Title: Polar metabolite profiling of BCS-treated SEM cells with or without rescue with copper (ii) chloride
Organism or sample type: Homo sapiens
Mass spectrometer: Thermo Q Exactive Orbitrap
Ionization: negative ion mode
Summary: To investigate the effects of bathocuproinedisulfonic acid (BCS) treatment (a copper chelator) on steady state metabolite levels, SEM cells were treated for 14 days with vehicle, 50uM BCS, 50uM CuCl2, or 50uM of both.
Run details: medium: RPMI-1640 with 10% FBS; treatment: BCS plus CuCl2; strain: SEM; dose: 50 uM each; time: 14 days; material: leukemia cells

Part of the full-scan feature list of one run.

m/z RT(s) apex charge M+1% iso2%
255.051 573 1.2e5 - - -
248.078 573 1.2e5 - - -
413.073 573 1.1e5 - - -
425.096 573 1.1e5 - - -
351.057 573 1.1e5 - - -
323.042 574 5.8e5 1 20 -
357.134 574 2.1e5 - - -
435.079 574 1.2e5 - - -
256.046 574 1.1e5 - - -
246.062 574 9.6e5 - - -
104.035 574 8.0e5 - - -
74.025 574 7.4e5 - - -
134.049 574 5.6e5 - - -
228.052 574 4.8e5 - - -
250.020 574 3.1e5 - - -
213.982 574 2.9e5 - - -
271.046 574 2.8e5 - - -
190.036 574 2.8e5 - - -
327.997 574 2.5e5 - - -
329.052 574 2.5e5 - - -
184.002 574 2.5e5 - - -
202.072 574 2.4e5 - - -
276.073 574 2.4e5 - - -
171.066 574 2.1e5 - - -
245.078 574 2.0e5 - - -
123.009 574 2.0e5 - - -
299.041 574 2.0e5 - - -
207.051 574 1.9e5 - - -
327.036 574 1.8e5 - - -
145.192 574 1.8e5 - - -
334.059 574 1.8e5 - - -
267.072 574 1.7e5 - - -
274.057 574 1.6e5 - - -
203.020 574 1.6e5 - - -
269.030 574 1.5e5 - - -
419.093 574 1.4e5 1 23 -
309.019 574 1.4e5 - - -
319.080 574 1.3e5 - - -
96.009 574 1.3e5 - - -
297.026 574 1.3e5 - - -
342.961 574 1.3e5 - - -
439.091 574 1.3e5 - - -
320.081 574 1.2e5 - - -
170.008 574 1.2e5 - - -
367.089 574 1.0e5 - - -
337.078 574 1.0e5 - - -
383.084 575 3.1e5 1 23 -
232.046 575 2.3e5 - - -
409.099 576 1.1e6 - - -
147.043 576 8.1e5 - - -
221.030 576 3.7e5 - - -
272.089 576 3.6e5 - - -
108.042 576 3.5e5 - - -
289.068 576 3.2e5 - - -
326.073 576 2.7e5 - - -
183.030 576 2.6e5 - - -
172.062 576 1.9e5 - - -
146.907 576 1.9e5 - - -
227.067 576 1.8e5 - - -
293.099 576 1.8e5 - - -
151.056 576 1.8e5 - - -
199.098 576 1.6e5 - - -
77.028 576 1.5e5 - - -
144.030 576 1.4e5 - - -
220.147 576 1.3e5 - - -
179.020 576 1.3e5 - - -
159.066 576 1.2e5 - - -
381.105 576 1.2e5 - - -
393.068 576 1.1e5 - - -
293.052 577 8.4e5 - - -
146.093 577 9.9e5 - - -
145.997 577 6.5e5 - - -
369.047 577 5.8e5 1 21 -
144.007 577 3.8e5 - - -
146.056 577 3.0e5 - - -
128.040 577 2.3e5 - - -
278.060 577 2.1e5 - - -
229.959 577 1.8e5 - - -
232.083 577 1.7e5 - - -
476.165 577 1.6e5 - - -
281.052 577 1.6e5 - - -
379.033 577 1.3e5 - - -
273.061 577 1.2e5 - - -
180.990 577 1.2e5 - - -
311.041 577 1.2e5 - - -
264.983 577 1.2e5 - - -
363.057 577 1.2e5 - - -
183.103 577 1.0e5 - - -
293.997 577 1.0e5 - - -
681.218 578 2.0e5 1 24 -
498.147 578 1.8e5 - - -
329.112 579 1.6e6 1 10 2
291.036 579 3.0e5 - - -
227.020 579 2.7e5 - - -
307.031 579 2.4e5 - - -
397.115 579 2.3e5 - - -
321.047 579 1.6e5 - - -
185.009 579 1.4e5 - - -
659.234 580 3.7e5 1 25 -
102.020 580 5.8e5 - - -
